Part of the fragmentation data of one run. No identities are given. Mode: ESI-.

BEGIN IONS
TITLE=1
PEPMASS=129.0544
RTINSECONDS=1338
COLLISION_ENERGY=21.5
70.0081 12
85.0279 100
99.9244 39
101.0232 26
129.0546 35
END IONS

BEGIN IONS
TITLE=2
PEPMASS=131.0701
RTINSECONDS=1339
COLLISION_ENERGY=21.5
52.9949 6
85.0644 29
87.0437 75
98.9374 8
99.9241 39
113.0229 10
113.9249 100
131.0702 44
END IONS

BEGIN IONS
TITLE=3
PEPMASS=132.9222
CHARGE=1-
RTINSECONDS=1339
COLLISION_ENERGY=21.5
100.9322 7
115.9193 100
116.9196 4
132.9221 20
END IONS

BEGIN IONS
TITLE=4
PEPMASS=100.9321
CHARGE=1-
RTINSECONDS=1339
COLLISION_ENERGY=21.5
99.9243 37
100.8984 1
100.9246 34
100.9321 100
101.0229 1
END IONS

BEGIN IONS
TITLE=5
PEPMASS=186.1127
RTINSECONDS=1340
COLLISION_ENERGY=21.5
125.0958 67
127.8880 3
141.9042 3
142.8968 13
158.8919 22
186.1127 100
END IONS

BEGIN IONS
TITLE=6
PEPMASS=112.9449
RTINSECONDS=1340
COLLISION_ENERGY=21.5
68.9942 100
END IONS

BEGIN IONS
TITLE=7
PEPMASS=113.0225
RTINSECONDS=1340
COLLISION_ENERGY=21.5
68.9942 100
END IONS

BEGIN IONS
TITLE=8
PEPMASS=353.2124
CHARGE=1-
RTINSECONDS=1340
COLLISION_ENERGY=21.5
52.8304 2
53.2472 2
56.8427 2
58.4061 2
69.7013 2
70.7003 6
70.7046 7
70.7522 2
117.6113 3
151.7492 2
155.1015 2
353.2119 100
END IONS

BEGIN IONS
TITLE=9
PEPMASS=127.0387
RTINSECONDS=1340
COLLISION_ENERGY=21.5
55.0172 29
75.0370 20
83.0486 100
99.0071 26
127.0385 54
END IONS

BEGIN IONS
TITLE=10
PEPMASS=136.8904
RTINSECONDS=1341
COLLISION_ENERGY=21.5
71.0784 10
71.0826 9
71.0859 5
85.9730 3
93.0332 35
93.0447 6
100.0395 3
136.8905 100
END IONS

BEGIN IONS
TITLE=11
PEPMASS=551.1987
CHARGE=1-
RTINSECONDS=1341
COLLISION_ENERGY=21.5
68.9942 10
112.9842 100
END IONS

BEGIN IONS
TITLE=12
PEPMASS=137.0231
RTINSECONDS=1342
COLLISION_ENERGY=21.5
69.9534 90
93.0330 98
93.0445 13
108.0201 16
137.0231 100
END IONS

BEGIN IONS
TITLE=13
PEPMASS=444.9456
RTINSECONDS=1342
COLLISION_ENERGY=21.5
70.2163 100
70.2206 55
78.4750 20
250.4770 18
END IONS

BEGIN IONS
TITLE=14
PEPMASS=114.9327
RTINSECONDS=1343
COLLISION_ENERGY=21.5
68.9942 33
71.0122 4
71.0758 8
97.9298 11
99.9243 76
114.9327 100
END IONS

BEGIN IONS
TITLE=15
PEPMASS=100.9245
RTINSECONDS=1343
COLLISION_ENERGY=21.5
57.0327 2
69.8935 16
100.9245 100
END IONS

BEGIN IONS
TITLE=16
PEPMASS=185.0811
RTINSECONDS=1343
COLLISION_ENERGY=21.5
70.0544 18
70.0587 18
97.0641 5
123.0800 12
125.0959 18
140.8989 62
141.0908 67
156.8938 100
181.9202 5
185.0811 54
END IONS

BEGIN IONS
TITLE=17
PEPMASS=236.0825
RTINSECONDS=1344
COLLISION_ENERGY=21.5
80.0190 9
87.9238 10
91.9299 36
103.9188 35
107.9247 15
135.9929 13
143.9341 8
162.8924 8
174.0089 31
176.0243 89
178.0396 100
190.9279 9
203.9404 32
204.9396 34
236.0845 21
END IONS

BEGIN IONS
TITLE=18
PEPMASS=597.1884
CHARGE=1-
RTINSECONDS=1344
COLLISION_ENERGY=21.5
70.0877 8
70.0922 5
100.9321 21
112.9842 12
115.9193 50
158.9744 100
END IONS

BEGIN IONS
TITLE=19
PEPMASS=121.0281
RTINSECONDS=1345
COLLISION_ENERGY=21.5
64.9712 2
94.0283 8
121.0282 100
END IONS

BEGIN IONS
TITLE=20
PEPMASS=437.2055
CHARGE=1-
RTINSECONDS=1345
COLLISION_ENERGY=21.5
68.9942 8
112.9842 100
END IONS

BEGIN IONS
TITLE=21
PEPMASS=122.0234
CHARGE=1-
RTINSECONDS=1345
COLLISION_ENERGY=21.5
85.9794 4
94.0283 41
122.0235 100
END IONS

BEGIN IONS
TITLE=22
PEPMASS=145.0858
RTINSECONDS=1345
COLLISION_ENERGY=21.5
83.0485 6
99.0800 5
99.9244 5
100.9321 55
101.0595 8
101.9322 8
115.9193 100
116.9194 11
116.9274 5
145.0860 7
END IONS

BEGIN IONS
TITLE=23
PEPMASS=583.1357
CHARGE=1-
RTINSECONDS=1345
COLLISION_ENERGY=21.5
90.8902 10
98.9477 20
100.9323 42
115.9194 92
144.9222 100
167.9693 8
396.4411 10
403.2932 9
END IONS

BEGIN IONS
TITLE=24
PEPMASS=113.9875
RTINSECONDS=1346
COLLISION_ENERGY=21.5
68.9942 100
69.9976 88
97.9297 13
113.9877 18
END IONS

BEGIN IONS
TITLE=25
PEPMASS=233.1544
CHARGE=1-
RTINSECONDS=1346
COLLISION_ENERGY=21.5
97.0642 1
159.0643 3
159.9269 1
188.9417 2
200.9392 2
201.9397 3
233.1537 100
END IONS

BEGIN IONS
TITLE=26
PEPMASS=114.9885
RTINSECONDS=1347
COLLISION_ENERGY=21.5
68.9942 31
70.9043 9
97.9298 12
99.9243 100
END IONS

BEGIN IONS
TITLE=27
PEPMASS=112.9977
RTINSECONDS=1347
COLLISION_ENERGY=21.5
68.9942 100
END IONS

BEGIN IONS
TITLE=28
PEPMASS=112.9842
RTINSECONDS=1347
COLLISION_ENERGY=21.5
68.9942 100
112.9842 10
END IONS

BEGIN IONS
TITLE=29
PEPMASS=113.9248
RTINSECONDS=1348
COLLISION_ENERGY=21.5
59.0486 4
68.9942 91
69.9976 89
97.9300 15
113.9248 100
END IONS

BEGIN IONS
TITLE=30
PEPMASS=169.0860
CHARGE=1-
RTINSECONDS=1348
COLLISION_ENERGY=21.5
71.0488 7
97.0643 7
123.0804 5
125.0593 9
125.0958 100
169.0859 43
END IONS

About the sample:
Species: Solanum lycopersicum
Acquired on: Thermo Q Exactive Plus Orbitrap
Preparation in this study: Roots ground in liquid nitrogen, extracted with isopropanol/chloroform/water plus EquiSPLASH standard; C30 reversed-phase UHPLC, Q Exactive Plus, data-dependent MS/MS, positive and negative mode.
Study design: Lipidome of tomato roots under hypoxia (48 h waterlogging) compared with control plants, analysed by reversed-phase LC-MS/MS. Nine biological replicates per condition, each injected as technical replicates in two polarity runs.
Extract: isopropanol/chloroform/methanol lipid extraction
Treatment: control (no waterlogging)
Method: C30 reversed phase, negative mode
Material: roots
Strain: Moneymaker
Title: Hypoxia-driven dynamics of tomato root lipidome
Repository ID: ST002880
